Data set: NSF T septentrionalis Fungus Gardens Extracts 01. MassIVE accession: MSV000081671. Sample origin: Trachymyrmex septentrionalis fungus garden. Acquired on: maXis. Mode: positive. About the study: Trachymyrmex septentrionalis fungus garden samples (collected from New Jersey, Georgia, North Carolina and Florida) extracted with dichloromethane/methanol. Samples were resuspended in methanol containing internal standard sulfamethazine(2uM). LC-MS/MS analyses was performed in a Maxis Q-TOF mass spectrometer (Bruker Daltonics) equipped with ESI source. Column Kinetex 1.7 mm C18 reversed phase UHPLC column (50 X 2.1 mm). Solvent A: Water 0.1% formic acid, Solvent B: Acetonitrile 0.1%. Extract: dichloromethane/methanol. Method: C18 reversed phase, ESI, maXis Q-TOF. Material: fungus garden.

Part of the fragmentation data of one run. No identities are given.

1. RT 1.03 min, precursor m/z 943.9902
strong (>30%): 944.002
medium (5-30%): 373.062 442.487 497.005 510.770 527.005 548.061 549.559 566.014 586.141 592.131 607.641 634.504 642.102 675.052 679.116 700.070 714.994 721.056 735.005 798.921 857.545

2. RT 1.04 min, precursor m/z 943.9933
strong (>30%): 943.991
medium (5-30%): 197.071 215.130 311.145 324.179 468.018 558.087 565.020 579.448 579.509 584.512 589.613 594.097 595.588 608.996 625.548 629.063 638.429 674.544 693.500 724.453 756.284

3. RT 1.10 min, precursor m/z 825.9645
strong (>30%): 825.970
medium (5-30%): 196.104 235.092 271.023 362.921 430.159 443.010 453.042 453.182 456.006 475.073 480.040 518.943 527.028 533.027 575.063 628.036 663.085 691.161 696.086 699.010 822.018

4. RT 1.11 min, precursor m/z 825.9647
strong (>30%): 634.979 825.961
medium (5-30%): 187.053 199.049 282.143 367.032 422.848 450.823 461.047 479.064 483.942 512.067 531.586 535.010 550.056 558.867 579.996 582.032 587.096 605.110 661.891 683.099

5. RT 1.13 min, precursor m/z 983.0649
strong (>30%): 922.012
medium (5-30%): 219.083 221.095 283.112 381.016 390.077 456.700 469.950 626.040 635.550 643.033 646.840 650.388 686.220 688.991 703.041 756.943 792.130 841.846 922.140 922.517 924.002

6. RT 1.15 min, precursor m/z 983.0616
strong (>30%): 922.002
medium (5-30%): 225.110 299.065 457.034 492.706 503.130 514.266 520.510 573.994 580.882 608.003 628.912 646.427 656.106 759.556 770.974 793.088 922.106 923.001 923.985 944.008 944.987

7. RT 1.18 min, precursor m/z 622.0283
strong (>30%): 622.026
medium (5-30%): 316.020 322.091 333.944 348.969 362.030 365.965 370.875 374.015 409.075 412.028 443.038 450.943 451.939 502.037 524.935 540.007 541.113 544.944 549.110 589.278
weak (<5%): 499.045

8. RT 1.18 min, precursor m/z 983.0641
strong (>30%): 922.010
medium (5-30%): 212.095 252.081 406.015 487.000 565.554 591.096 632.932 642.987 662.906 666.033 668.945 696.847 717.457 717.985 723.555 922.997 923.042 923.994 924.030 943.988 944.431

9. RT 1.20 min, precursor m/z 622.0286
strong (>30%): 622.029
medium (5-30%): 190.049 195.102 235.026 288.033 295.966 297.141 324.028 331.956 336.982 337.201 351.002 369.096 381.087 393.966 406.006 425.003 442.533 477.997 506.043 539.997 558.014

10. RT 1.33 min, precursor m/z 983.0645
strong (>30%): 922.010
medium (5-30%): 226.037 234.012 326.122 341.026 465.056 625.100 636.801 648.028 662.880 672.548 682.426 708.854 746.839 753.021 756.808 759.765 775.187 780.128 837.274 922.457 923.014

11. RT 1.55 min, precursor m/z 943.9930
strong (>30%): 943.992
medium (5-30%): 315.133 320.971 343.034 367.030 395.485 444.479 500.130 615.440 626.130 654.307 661.051 679.873 688.530 699.152 708.926 734.889 753.034 807.063 827.008 885.050 940.978

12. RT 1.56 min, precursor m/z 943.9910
strong (>30%): 943.987
medium (5-30%): 233.080 338.929 370.028 426.016 451.481 498.499 540.113 612.909 652.103 653.009 663.027 673.541 680.012 692.212 765.120 836.926 864.867 881.194 902.032 925.975
weak (<5%): 686.196

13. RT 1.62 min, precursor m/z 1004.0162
strong (>30%): 663.987 836.151 943.986 944.993
medium (5-30%): 241.153 265.104 346.975 391.070 505.101 566.838 608.979 623.031 637.549 643.085 647.345 656.835 709.438 786.762 946.025 962.012 968.220 968.845

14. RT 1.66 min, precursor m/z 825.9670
strong (>30%): 825.961
medium (5-30%): 243.049 262.035 353.021 377.065 410.896 416.972 419.074 449.060 477.085 507.403 543.120 567.049 568.503 583.913 615.973 631.963 635.003 685.023 707.012 767.793 789.968

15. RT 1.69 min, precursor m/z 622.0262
strong (>30%): 622.031
medium (5-30%): 299.091 301.022 333.082 336.152 387.115 388.882 393.981 420.876 432.993 465.874 481.064 496.987 521.148 524.023 537.059 540.003 540.108 541.031 558.012 564.938 586.073

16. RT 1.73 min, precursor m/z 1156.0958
strong (>30%): 943.993
medium (5-30%): 237.071 237.187 310.124 351.145 692.084 769.375 772.360 782.761 784.897 823.927 841.050 856.844 858.822 883.103 905.986 944.195 944.983 977.252 1037.025 1049.005 1091.334

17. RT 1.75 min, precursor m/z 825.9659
strong (>30%): 825.973
medium (5-30%): 267.119 283.031 299.013 372.999 415.191 457.022 511.017 516.083 520.043 523.483 529.175 535.184 548.109 575.078 591.068 649.929 656.039 668.864 759.868 777.135 822.005

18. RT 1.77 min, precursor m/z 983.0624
strong (>30%): 922.006 923.017
medium (5-30%): 309.135 311.102 415.046 416.870 433.993 458.986 553.127 563.266 592.851 612.987 652.082 671.029 681.045 687.225 718.049 759.980 789.961 829.915 921.840 944.005

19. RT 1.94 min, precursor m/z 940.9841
strong (>30%): 241.094 353.038 361.440 399.482 480.483 498.492 536.985 574.052 577.187 579.751 584.867 612.000 638.768 655.008 661.104 669.482 683.920 706.702 708.197 708.667 799.923 826.270

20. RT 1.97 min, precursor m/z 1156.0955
strong (>30%): 944.000
medium (5-30%): 233.074 253.109 427.216 507.449 566.211 568.079 606.968 709.455 745.972 780.489 799.368 828.018 842.929 861.980 921.995 930.838 932.490 943.798 944.989 1027.871 1121.798

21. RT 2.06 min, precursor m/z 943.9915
strong (>30%): 943.990
medium (5-30%): 264.125 395.483 436.030 475.006 480.490 527.058 581.763 611.664 640.948 655.058 660.980 695.997 725.095 755.730 760.832 847.210
weak (<5%): 499.158 757.881 807.128 901.988 903.203

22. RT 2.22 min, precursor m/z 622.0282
strong (>30%): 622.030
medium (5-30%): 313.093 317.105 320.024 322.162 324.964 358.005 372.157 373.965 391.146 411.002 436.947 456.533 477.108 477.985 505.111 513.083 527.904 540.007 540.101 550.033 602.008

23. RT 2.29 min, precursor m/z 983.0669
strong (>30%): 922.001
medium (5-30%): 258.111 267.124 301.068 337.136 429.119 431.126 453.474 507.107 564.986 574.035 588.039 673.159 719.136 736.093 746.477 749.571 796.145 801.256 816.998 922.990 923.078

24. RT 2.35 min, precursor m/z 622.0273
strong (>30%): 540.016 622.034
medium (5-30%): 220.001 223.066 257.038 300.021 307.149 337.135 341.155 347.017 364.010 375.142 388.178 389.010 405.135 451.110 455.998 459.010 480.555 511.906 558.012 586.176

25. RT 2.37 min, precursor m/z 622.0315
strong (>30%): 622.028
medium (5-30%): 194.115 241.104 274.147 305.027 309.128 310.003 323.017 331.948 341.154 341.185 343.171 350.062 361.155 367.060 383.136 408.952 468.038 471.044 477.992 482.581 560.883

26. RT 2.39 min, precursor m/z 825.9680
strong (>30%): 825.967
medium (5-30%): 267.068 301.064 307.098 322.056 326.077 375.094 414.026 429.031 430.048 446.175 448.014 491.034 496.141 503.097 507.088 517.160 523.546 537.928 555.149 781.129 822.022

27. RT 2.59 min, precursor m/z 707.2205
strong (>30%): 351.105 369.116 429.136
medium (5-30%): 203.051 352.109 370.125 430.141

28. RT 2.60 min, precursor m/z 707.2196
strong (>30%): 351.104 369.115 429.136
medium (5-30%): 203.053 352.112 370.120 430.140 431.147

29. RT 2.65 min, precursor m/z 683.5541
strong (>30%): 429.136
medium (5-30%): 221.083 269.053 275.078 325.050 329.127 351.107 353.101 369.110 370.176 377.024 383.091 403.049 406.078 423.156 427.086 430.142 481.078 505.118 561.176 563.505 629.079

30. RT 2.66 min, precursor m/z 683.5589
strong (>30%): 281.139 429.139 430.132
medium (5-30%): 219.037 241.027 274.182 279.079 279.120 311.176 329.128 338.204 351.105 369.108 372.089 391.101 490.134 501.154 507.500 527.048 539.127 572.219 593.607
